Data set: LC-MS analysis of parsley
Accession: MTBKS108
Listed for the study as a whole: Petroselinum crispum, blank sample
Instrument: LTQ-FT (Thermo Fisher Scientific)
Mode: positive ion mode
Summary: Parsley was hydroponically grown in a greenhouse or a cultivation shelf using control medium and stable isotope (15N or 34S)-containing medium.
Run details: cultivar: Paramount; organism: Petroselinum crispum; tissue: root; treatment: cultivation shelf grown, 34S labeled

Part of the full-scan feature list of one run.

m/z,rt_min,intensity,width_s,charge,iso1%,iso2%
742.2684,65.73,3.2e4,16,1,20,-
451.2451,65.73,2.2e4,19,1,14,-
670.3031,65.78,6.4e4,16,1,27,-
609.2492,65.78,3.7e4,19,1,8,-
750.3405,65.91,9.1e4,16,1,31,-
602.2186,66.13,2.9e4,13,1,15,-
598.2610,66.17,7.8e4,21,1,23,-
600.2404,66.17,2.1e4,16,1,19,-
451.2450,66.17,2.1e4,19,1,17,-
584.2818,66.26,2.7e4,16,1,14,-
708.3349,66.26,1.8e4,13,1,32,-
626.2553,66.35,1.1e5,21,1,26,3
606.2494,66.35,5.2e4,16,1,20,12
657.2982,66.35,3.3e4,16,1,18,3
318.3005,66.57,9.8e4,13,1,14,-
565.1572,66.62,1.8e4,169,1,19,-
602.2182,66.71,3.5e4,14,1,19,2
616.2717,66.71,1.9e4,16,1,19,-
530.2874,66.71,1.7e4,16,1,22,-
640.2710,66.75,7.8e4,16,1,27,2
756.2826,66.75,2.6e4,19,1,30,4
423.2123,66.75,2.4e4,16,1,12,-
627.2241,66.80,2.5e4,16,1,23,3
324.2077,66.80,1.8e4,116,-,-,-
598.2607,66.98,1.1e5,22,1,27,2
403.2241,67.11,1.7e4,10,1,16,-
753.3218,67.16,2.9e4,15,1,20,5
650.2944,67.20,2.4e4,13,1,26,-
634.2993,67.24,1.2e5,20,1,34,61
610.2622,67.24,1.8e4,20,1,19,-
516.2717,67.37,4.6e4,15,1,19,2
217.0500,67.37,2.5e4,10,-,-,-
407.2548,67.41,1.7e4,15,1,16,-
1018.3355,67.49,4.7e4,15,1,33,7
361.2489,67.58,4.7e4,18,1,14,-
566.2338,67.58,3.9e4,18,1,18,-
343.2383,67.58,3.7e4,18,1,13,-
598.2600,67.62,5.8e4,18,1,22,-
624.2762,67.71,3.9e4,13,1,20,3
609.2300,67.79,3.7e4,21,1,22,-
